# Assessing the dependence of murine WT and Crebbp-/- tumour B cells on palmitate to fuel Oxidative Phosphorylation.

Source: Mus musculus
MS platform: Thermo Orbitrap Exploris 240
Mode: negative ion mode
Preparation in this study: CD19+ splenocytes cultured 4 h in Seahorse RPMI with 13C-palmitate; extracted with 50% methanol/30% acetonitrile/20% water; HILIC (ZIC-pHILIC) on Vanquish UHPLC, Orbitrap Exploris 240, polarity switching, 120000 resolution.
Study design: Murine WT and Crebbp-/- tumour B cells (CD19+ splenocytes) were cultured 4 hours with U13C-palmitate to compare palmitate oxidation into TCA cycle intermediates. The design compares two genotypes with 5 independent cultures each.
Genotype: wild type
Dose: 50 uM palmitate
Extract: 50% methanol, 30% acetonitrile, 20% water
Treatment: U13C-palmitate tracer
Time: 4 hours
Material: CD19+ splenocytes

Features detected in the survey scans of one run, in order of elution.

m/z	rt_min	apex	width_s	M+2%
106.041	0.09	1.7e5	4	-
106.041	0.25	1.1e5	4	-
73.030	0.29	5.0e5	8	-
76.988	0.29	4.2e4	14	-
79.957	0.38	7.7e4	27	-
166.060	0.43	4.4e4	11	-
165.058	0.46	1.1e5	15	-
149.108	0.48	5.8e5	27	-
73.030	0.51	4.8e5	14	-
106.041	0.53	1.6e5	5	-
165.058	0.57	9.9e4	6	-
194.906	0.61	1.6e5	23	-
116.929	0.62	2.1e5	21	-
143.916	0.64	7.3e4	4	-
73.030	0.65	4.6e5	4	-
165.058	0.69	1.1e5	22	-
76.988	0.69	4.9e4	9	-
116.035	0.69	4.2e4	69	-
141.021	0.69	3.5e4	10	-
106.041	0.70	1.2e5	4	-
79.957	0.73	7.1e4	11	-
206.047	0.88	6.0e5	33	-
166.051	0.88	5.6e4	32	-
73.030	0.91	4.8e5	4	-
79.957	0.92	8.7e4	8	-
141.021	0.94	3.4e4	15	-
73.030	0.97	4.7e5	8	-
149.108	0.99	5.6e5	11	-
165.058	1.02	1.0e5	5	-
98.395	1.15	7.0e4	4	-
115.007	1.15	3.6e4	55	-
845.534	1.16	1.1e5	12	-
843.519	1.16	9.8e4	9	-
856.510	1.16	6.5e4	6	-
867.517	1.16	5.1e4	4	-
781.632	1.16	4.7e4	5	-
865.503	1.16	4.5e4	6	-
869.532	1.16	4.2e4	4	-
771.519	1.18	5.8e5	15	-
795.519	1.18	3.9e5	14	-
769.503	1.18	3.6e5	13	-
793.503	1.18	3.3e5	14	-
819.519	1.18	3.0e5	13	-
821.535	1.18	2.6e5	10	-
763.572	1.18	2.1e5	10	-
823.552	1.18	1.6e5	6	-
841.503	1.18	1.0e5	10	-
761.556	1.18	6.5e4	6	-
785.556	1.18	5.9e4	6	-
815.487	1.18	3.4e4	4	-
465.304	1.20	3.2e5	10	-
782.498	1.20	2.9e5	10	-
817.503	1.20	2.6e5	14	-
92.726	1.20	1.5e5	6	-
90.059	1.20	9.4e4	8	-
87.393	1.20	8.6e4	7	-
92.838	1.20	7.7e4	6	-
402.745	1.20	6.2e4	5	-
90.171	1.20	4.8e4	4	-
791.487	1.20	3.7e4	5	-
873.572	1.21	6.7e5	12	14
838.561	1.21	5.5e5	10	18
861.550	1.21	4.0e5	10	17
758.498	1.21	3.6e5	11	-
760.513	1.21	3.3e5	8	-
808.514	1.21	2.8e5	11	-
784.514	1.21	2.7e5	7	-
98.395	1.21	2.5e5	6	-
833.518	1.21	2.4e5	12	-
869.554	1.21	2.4e5	10	-
666.060	1.21	2.3e5	14	-
832.513	1.21	2.0e5	6	-
404.761	1.21	1.9e5	7	-
851.588	1.21	1.2e5	11	-
98.507	1.21	1.2e5	8	-
474.286	1.21	1.1e5	13	-
822.553	1.21	1.0e5	6	-
872.570	1.21	8.9e4	6	-
221.155	1.21	8.5e4	4	-
799.551	1.21	6.6e4	6	-
418.777	1.21	6.5e4	4	-
899.588	1.21	5.6e4	6	-
535.283	1.21	5.5e4	5	-
98.171	1.21	4.9e4	4	-
87.504	1.21	3.8e4	4	-
806.498	1.23	5.3e5	10	-
749.533	1.23	4.3e5	19	-
416.761	1.23	3.0e5	10	-
392.761	1.23	1.8e5	10	-
881.519	1.23	1.1e5	8	-
720.498	1.23	1.0e5	12	-
595.382	1.23	6.4e4	5	-
849.572	1.23	6.4e4	6	-
587.385	1.24	4.5e5	9	-
681.296	1.24	3.3e5	14	-
473.283	1.26	2.9e5	12	-
309.174	1.26	1.7e5	13	-
779.564	1.26	1.4e5	19	-
653.302	1.26	1.2e5	16	-
786.509	1.26	1.0e5	12	-
871.534	1.26	6.9e4	7	-
279.164	1.26	6.6e4	5	-
390.268	1.26	5.6e4	5	-
714.508	1.27	5.3e5	16	-
788.522	1.27	4.4e5	16	-
872.596	1.27	2.0e5	19	-
77.477	1.27	1.9e5	11	-
269.280	1.27	1.5e5	9	-
395.244	1.27	1.4e5	10	-
85.172	1.27	1.2e5	20	-
769.552	1.27	8.6e4	8	-
853.579	1.27	8.4e4	6	-
736.493	1.27	7.4e4	7	-
309.280	1.27	6.7e4	7	-
85.283	1.27	6.3e4	6	-
339.200	1.29	6.6e5	14	-
773.534	1.29	6.1e5	17	-
774.544	1.29	5.6e5	17	-
250.145	1.29	4.6e5	10	-
362.237	1.29	3.6e5	7	-
293.180	1.29	3.2e5	11	-
782.594	1.29	1.9e5	16	-
716.523	1.29	1.8e5	19	-
421.227	1.29	1.8e5	14	-
353.200	1.29	1.5e5	6	-
303.233	1.29	1.4e5	9	-
82.946	1.29	1.1e5	18	-
787.511	1.29	9.2e4	11	-
397.226	1.29	7.6e4	6	-
868.571	1.30	7.2e5	19	-
772.528	1.30	5.5e5	15	-
854.592	1.30	5.0e5	20	-
866.555	1.30	4.9e5	14	-
311.099	1.30	4.1e5	10	-
740.524	1.30	3.6e5	16	-
115.030	1.30	3.0e5	8	-
770.507	1.30	2.2e5	13	-
745.502	1.30	2.1e5	10	-
794.506	1.30	2.0e5	13	-
859.613	1.30	2.0e5	13	-
840.540	1.30	1.8e5	16	-
894.586	1.30	1.7e5	12	-
239.129	1.30	1.3e5	4	-
382.207	1.30	1.2e5	9	-
337.206	1.30	1.0e5	6	-
699.517	1.30	9.6e4	5	-
235.121	1.30	9.3e4	14	-
794.573	1.30	9.0e4	11	-
326.234	1.30	9.0e4	7	-
742.540	1.32	6.7e5	19	-
199.170	1.32	5.4e5	11	-
297.244	1.32	4.2e5	16	-
754.562	1.32	3.3e5	16	-
378.291	1.32	3.1e5	7	-
715.511	1.32	2.6e5	19	-
299.259	1.32	2.6e5	16	-
279.233	1.32	1.9e5	13	-
401.308	1.32	1.8e5	18	-
824.647	1.32	1.7e5	22	-
797.533	1.32	1.5e5	6	-
585.510	1.32	1.4e5	11	-
321.174	1.32	1.3e5	10	-
777.563	1.32	1.3e5	22	-
641.573	1.32	1.3e5	12	-
817.543	1.32	1.2e5	17	-
461.160	1.32	1.2e5	23	-
835.614	1.32	1.1e5	17	-
93.618	1.32	8.5e4	15	-
778.560	1.33	4.3e5	18	-
271.228	1.33	3.0e5	12	-
613.541	1.33	2.4e5	11	-
655.148	1.33	2.0e5	11	-
639.153	1.33	1.9e5	13	-
293.176	1.33	1.7e5	15	-
852.576	1.33	1.6e5	18	-
671.143	1.33	1.5e5	10	-
255.261	1.33	1.5e5	6	-
195.070	1.33	1.5e5	7	-
373.045	1.33	1.4e5	9	-
313.165	1.33	1.3e5	14	-
857.606	1.33	1.3e5	17	-
255.212	1.33	1.3e5	5	-
509.288	1.33	1.2e5	5	-
688.492	1.33	1.2e5	12	-
726.544	1.33	1.2e5	13	-
327.180	1.33	1.2e5	10	-
657.428	1.33	1.2e5	12	-
447.134	1.33	1.0e5	12	-
717.527	1.33	9.7e4	16	-
312.098	1.33	9.6e4	5	-
858.609	1.35	6.4e5	15	-
768.545	1.35	4.1e5	16	-
751.548	1.35	4.1e5	21	-
313.079	1.35	4.1e5	13	-
255.289	1.35	2.7e5	14	-
284.278	1.35	2.4e5	14	-
283.247	1.35	2.3e5	7	-
712.578	1.35	2.3e5	9	-
780.577	1.35	2.3e5	18	-
742.609	1.35	2.0e5	17	-
